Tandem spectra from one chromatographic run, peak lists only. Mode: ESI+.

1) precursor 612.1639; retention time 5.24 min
281.0524 999 / 355.0690 863 / 612.1596 512 / 297.0833 389 / 299.0636 190 / 207.0331 172 / 266.9947 169 / 223.0645 154 / 595.1155 120 / 595.1400 110 / 371.1000 60 / 373.0818 52 / 248.9894 27

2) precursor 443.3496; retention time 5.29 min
443.3485 999 / 339.0058 328 / 88.1137 192 / 207.2146 114 / 280.9653 99 / 223.2139 89 / 401.3497 79 / 177.0937 79 / 125.1303 44 / 425.3635 41 / 360.1684 38 / 305.2837 35 / 175.1158 26 / 165.0938 25

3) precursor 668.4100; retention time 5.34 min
651.3705 999 / 595.3047 352 / 539.2495 300 / 215.1399 220 / 668.4084 129 / 651.4139 85 / 615.4973 83 / 159.0800 70 / 623.3463 55 / 595.3356 54 / 231.0663 51

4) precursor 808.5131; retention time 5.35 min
623.5071 999 / 808.5073 731 / 773.5942 28

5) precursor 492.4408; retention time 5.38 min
429.3698 999 / 492.4421 931 / 475.2915 290 / 165.0913 140 / 363.1775 109 / 102.1266 98 / 447.3605 91 / 251.0560 68 / 307.1121 63 / 447.3898 61 / 433.3631 60 / 373.3184 55 / 419.2346 44 / 383.0302 42 / 363.1526 41 / 88.1110 34

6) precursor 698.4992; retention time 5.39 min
698.4989 999 / 653.4431 367 / 533.3822 111 / 119.0869 108 / 653.4882 55 / 337.2704 53 / 385.3000 19 / 653.4014 12

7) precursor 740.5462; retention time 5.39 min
551.4953 999 / 549.4879 390 / 88.1142 188 / 723.5391 172 / 551.4713 120 / 309.2826 112 / 283.2656 108 / 284.2740 97 / 591.4852 93 / 550.4800 60 / 313.2668 45 / 722.5352 34 / 427.2982 26

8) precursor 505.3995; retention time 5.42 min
59.0636 999 / 59.0728 181

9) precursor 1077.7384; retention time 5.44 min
1077.7352 999 / 1069.2155 89 / 309.2816 79 / 283.2649 58 / 631.5145 39 / 1017.5498 30 / 752.5297 19 / 323.2471 17 / 177.1036 6 / 696.5123 6

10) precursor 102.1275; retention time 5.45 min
60.0488 999 / 102.1302 811 / 60.0852 140 / 58.0702 67 / 74.1012 49 / 84.0841 20

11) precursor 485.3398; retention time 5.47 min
485.3616 999 / 485.3946 293 / 485.4365 110 / 485.3122 37

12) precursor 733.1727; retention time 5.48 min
733.1713 999 / 309.2779 724 / 184.0745 412 / 727.4931 186 / 185.0758 156 / 177.1098 61 / 86.1003 48 / 125.0002 39

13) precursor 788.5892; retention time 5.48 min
730.5339 999 / 599.5071 701 / 788.5976 333 / 603.5328 203 / 184.0744 190 / 771.5053 139 / 771.5457 59 / 313.2765 46 / 701.4727 26 / 602.5164 24

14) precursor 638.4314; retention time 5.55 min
621.3113 999 / 638.4337 946 / 509.1852 214 / 565.2478 212 / 88.1143 209 / 453.1186 66 / 335.1780 49 / 223.0514 31 / 279.1142 30 / 271.2074 21

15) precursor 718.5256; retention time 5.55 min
718.5279 999 / 309.2808 174 / 184.0734 162 / 712.8127 24 / 331.1737 17 / 712.8372 17 / 311.2588 16 / 177.1132 12 / 551.3426 11 / 133.0874 10 / 353.3032 9 / 89.0608 7 / 503.3094 6

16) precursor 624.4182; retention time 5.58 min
589.4738 999 / 337.2741 756 / 327.2557 644 / 351.2060 637 / 74.0953 593 / 589.4954 393 / 74.1009 334 / 351.2336 243 / 607.4600 239 / 589.4550 236 / 589.5233 236 / 217.1924 48

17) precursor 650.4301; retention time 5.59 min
650.4263 999 / 633.4745 657 / 100.1140 464 / 353.2640 184

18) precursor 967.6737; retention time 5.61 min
967.6710 999 / 309.2780 105 / 283.2637 103 / 959.1611 97 / 808.4913 30 / 905.4686 28 / 806.5240 22 / 905.4948 14 / 806.4879 13 / 177.1060 9 / 327.2040 8

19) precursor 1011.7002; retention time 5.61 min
1011.6861 999 / 309.2744 128 / 951.5084 43 / 283.2787 35

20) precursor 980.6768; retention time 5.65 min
980.6815 999 / 309.2806 195 / 972.1676 110 / 371.2303 17 / 310.2873 16 / 977.5452 11 / 591.4716 9 / 927.7192 8 / 891.7030 8 / 807.5209 8 / 287.1518 8 / 133.0935 6

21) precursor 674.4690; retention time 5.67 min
674.4775 999 / 309.2795 781 / 668.7976 192 / 430.3701 55 / 669.1287 51 / 663.4587 42 / 310.2819 32 / 89.0616 29 / 133.0871 27 / 177.1078 25 / 247.2458 25 / 419.2129 24 / 415.2563 24 / 283.1711 22 / 265.2452 21 / 221.1386 20 / 327.2089 19 / 335.2818 17 / 639.5247 17 / 121.1037 16 / 564.4501 16

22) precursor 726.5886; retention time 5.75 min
667.4876 999 / 543.4937 659 / 666.4893 104 / 542.4921 98 / 724.2433 31 / 146.9827 23

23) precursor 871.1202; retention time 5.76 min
871.1108 999 / 309.2773 364 / 862.5997 169 / 310.2778 76 / 862.0923 54 / 177.1100 19 / 775.5596 16 / 591.4342 14 / 287.1511 13 / 265.2543 13 / 133.0831 10 / 221.1375 9 / 441.3625 8

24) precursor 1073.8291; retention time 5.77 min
1073.8326 999 / 722.5668 34 / 865.5197 32 / 722.5488 22 / 814.0824 19 / 722.5299 19 / 502.5065 17 / 520.5109 16 / 703.5957 14 / 741.5197 8 / 741.5582 8 / 666.4868 6

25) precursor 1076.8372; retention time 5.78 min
725.5590 999 / 1076.8344 927 / 666.4866 148 / 542.4857 68 / 666.5081 43 / 726.5190 30 / 726.5499 23

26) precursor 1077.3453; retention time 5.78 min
725.5553 999 / 1077.3365 819 / 726.5672 367 / 666.4798 229 / 667.4783 56 / 542.4869 49 / 543.4853 45 / 726.5266 33 / 724.5401 24 / 667.5038 22 / 725.6091 21

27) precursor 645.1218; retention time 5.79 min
309.2814 999 / 639.4468 240 / 133.0836 91 / 177.1125 21

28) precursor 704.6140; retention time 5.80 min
184.0736 999 / 185.0767 243 / 686.5696 44 / 124.9997 31

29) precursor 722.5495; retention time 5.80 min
722.5485 999 / 184.0685 111 / 502.4843 108 / 520.5178 83 / 452.2802 77 / 280.2715 71 / 693.0286 48 / 277.2141 30 / 462.7969 26 / 102.1297 18 / 88.1118 11 / 86.0978 11

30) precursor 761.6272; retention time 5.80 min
703.5750 999 / 576.5092 494 / 184.0743 257 / 761.6276 99 / 575.5076 62 / 620.5282 33

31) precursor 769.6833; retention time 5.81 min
385.3489 999 / 184.0735 554 / 769.6884 242 / 583.5128 163 / 309.2789 144 / 752.5269 125 / 185.0772 116 / 283.2670 60 / 512.2857 59 / 752.0314 49 / 761.0459 38 / 709.5848 35 / 752.0538 35 / 645.4481 26 / 578.5151 24 / 734.5703 24 / 725.5486 24

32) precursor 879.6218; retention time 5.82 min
879.6266 999 / 309.2795 167 / 283.2640 158 / 871.1080 98 / 862.6036 29 / 819.4727 21 / 287.1505 21 / 862.6353 20 / 844.6066 19 / 520.5145 18 / 133.0833 17 / 602.5366 16 / 375.2009 11 / 602.5020 10 / 177.1121 10 / 876.8721 10 / 844.6495 10 / 696.4939 9 / 331.1651 8 / 862.6678 7 / 89.0616 7 / 433.3345 7 / 569.3446 6 / 239.2403 5 / 419.2218 5

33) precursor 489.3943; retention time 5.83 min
489.3958 999 / 429.3706 805 / 177.0931 123 / 317.2818 105 / 165.0872 92 / 383.3733 82 / 387.3311 66 / 359.3025 64 / 149.0956 59 / 289.2213 57 / 275.1991 42 / 131.0845 38 / 189.1688 35 / 345.2868 31 / 131.0926 29 / 257.1998 27 / 215.1435 25 / 151.0704 21 / 115.0589 18

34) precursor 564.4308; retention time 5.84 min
547.4056 999 / 564.4244 875 / 445.3676 307 / 379.2167 286 / 120.9947 272 / 289.1843 268 / 361.2005 179 / 193.0135 155 / 547.3127 86 / 211.0267 68 / 193.0198 51 / 447.3858 47 / 102.9821 42 / 102.1291 37

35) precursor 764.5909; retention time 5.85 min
579.5266 999 / 706.5381 807 / 578.5234 204 / 184.0741 186 / 577.5217 129 / 623.5078 119

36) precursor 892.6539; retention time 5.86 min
309.2785 999 / 884.1121 438 / 615.5314 51 / 133.0855 34 / 884.6190 29 / 875.6001 27 / 375.2033 23

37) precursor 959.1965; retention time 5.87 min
309.2786 999 / 950.6554 524 / 310.2849 219 / 950.1475 136 / 923.6871 118 / 133.0887 66 / 905.6934 58 / 397.3350 52 / 445.3611 49 / 870.6060 46 / 419.2176 40 / 595.3234 38 / 89.0626 38 / 353.3082 36 / 177.1143 36 / 924.0839 35 / 476.3048 34 / 239.1485 30 / 309.1986 27 / 942.1591 24 / 923.7000 24 / 283.1746 22 / 335.3055 21

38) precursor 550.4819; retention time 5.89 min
445.3686 999 / 429.3713 197 / 88.1141 130 / 311.2557 110 / 139.0755 84 / 533.4252 72 / 289.2887 63 / 307.2951 63 / 417.3762 51 / 427.3637 46 / 135.1183 36 / 165.0939 34 / 163.1473 33 / 149.1307 29 / 307.3146 26 / 533.1954 26 / 533.2801 26 / 520.2164 26 / 515.3957 25 / 171.1221 24 / 83.0867 24 / 384.2690 22 / 203.1045 21 / 193.1012 21 / 337.2757 21

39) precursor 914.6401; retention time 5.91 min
914.6433 999 / 309.2787 198 / 906.1284 100 / 896.6395 28 / 654.5653 23 / 897.5970 21 / 353.2996 16 / 133.0893 16 / 371.2242 13 / 683.4678 12 / 507.2864 11 / 463.2642 10 / 331.1901 10 / 195.1286 10 / 133.0827 9 / 906.6422 8 / 635.4584 8 / 551.3098 7 / 912.4940 7 / 503.3765 7 / 265.2540 7 / 733.5724 6 / 637.5636 6 / 591.4687 6

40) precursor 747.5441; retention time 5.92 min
747.5507 999 / 732.5577 151 / 696.4661 140 / 386.2456 137 / 549.4948 116 / 739.5719 108 / 730.0184 54 / 732.5432 45 / 146.9820 32 / 478.3375 29 / 359.2654 25 / 729.5761 18 / 606.5331 16 / 184.0731 9

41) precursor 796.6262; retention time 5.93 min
779.6028 999 / 523.3605 948 / 591.4987 839 / 761.6007 738 / 483.3674 660 / 505.3490 497 / 761.5755 339 / 184.0721 324 / 743.5796 251 / 467.3660 211 / 607.4867 202 / 611.5461 199 / 589.4878 199 / 227.1272 195 / 185.0785 152 / 423.2834 117 / 507.3962 99 / 279.2274 95 / 405.2970 76 / 468.3701 68 / 171.1036 66 / 297.2454 65 / 523.3935 65 / 655.5717 64 / 589.5400 61 / 509.3893 57 / 313.2750 56 / 778.5468 53

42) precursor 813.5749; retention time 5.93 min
813.5631 999 / 628.5402 725 / 627.5308 120 / 309.2826 35 / 283.2621 33 / 805.0814 18 / 626.5096 15 / 778.6333 15

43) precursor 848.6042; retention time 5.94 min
848.5995 999 / 309.2805 287 / 840.0884 133 / 733.5618 91 / 813.5928 35 / 732.5443 31 / 788.4919 23 / 733.5333 18 / 184.0706 18 / 831.6332 18 / 627.5522 17 / 831.5885 13 / 476.3300 13 / 300.0134 12 / 133.0873 11 / 478.3097 11 / 310.2792 11 / 813.6357 11 / 840.6060 11 / 287.1514 10 / 531.3690 10 / 331.1780 10 / 617.5160 9 / 595.4215 9 / 845.7781 9 / 177.1103 9 / 813.5467 8 / 265.2614 8

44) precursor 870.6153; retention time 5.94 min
870.6165 999 / 309.2793 338 / 862.1042 147 / 133.0880 18 / 862.6095 14 / 652.5062 13 / 683.4500 13 / 853.5789 12 / 375.2001 12 / 595.4181 11 / 547.3431 10 / 853.5962 9 / 573.4878 9 / 265.2523 8 / 463.2662 8 / 331.1799 8 / 335.2934 7 / 291.2715 7

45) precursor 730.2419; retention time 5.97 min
184.0735 999 / 727.5786 186 / 668.5039 97 / 185.0761 61 / 705.5937 50 / 695.4517 33 / 476.3249 31 / 727.5486 25 / 86.0972 20

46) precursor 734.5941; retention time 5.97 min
184.0734 999 / 185.0766 390 / 186.0779 169 / 125.0002 34 / 732.2092 31

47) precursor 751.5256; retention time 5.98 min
751.5350 999 / 478.3359 122 / 549.4976 105 / 692.4955 102 / 734.5626 93 / 476.3089 92 / 692.5258 41 / 476.3300 39 / 623.3983 32 / 692.4568 21 / 346.0795 20 / 568.4955 19 / 495.2819 18 / 450.3022 8

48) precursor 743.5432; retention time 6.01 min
732.5543 999 / 184.0731 570 / 602.5142 256 / 684.4719 182 / 695.4609 171 / 571.4719 168 / 600.4999 78 / 185.0780 59 / 601.5124 46 / 146.9808 34 / 684.4437 33 / 549.4959 25 / 733.5662 22 / 444.2173 21 / 476.3142 21

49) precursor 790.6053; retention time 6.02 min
732.5544 999 / 605.5430 349 / 184.0734 163 / 604.5374 72 / 603.5364 49 / 649.5182 48

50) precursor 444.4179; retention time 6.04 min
444.4133 999 / 409.3842 506 / 427.3902 352 / 185.1199 231 / 149.1276 208 / 81.0692 142 / 177.1560 129 / 133.0945 112 / 147.1191 88 / 229.1919 74 / 95.0918 71 / 327.3112 44

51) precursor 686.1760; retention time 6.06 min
355.0703 999 / 371.1025 557 / 281.0528 314 / 429.0851 159 / 223.0613 140 / 266.9990 131 / 297.0779 124 / 207.0309 92 / 669.1590 67 / 341.0143 53 / 447.1098 53 / 309.2776 29 / 373.0840 28 / 281.0741 27

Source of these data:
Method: positive ion mode
Run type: pooled QC
Study: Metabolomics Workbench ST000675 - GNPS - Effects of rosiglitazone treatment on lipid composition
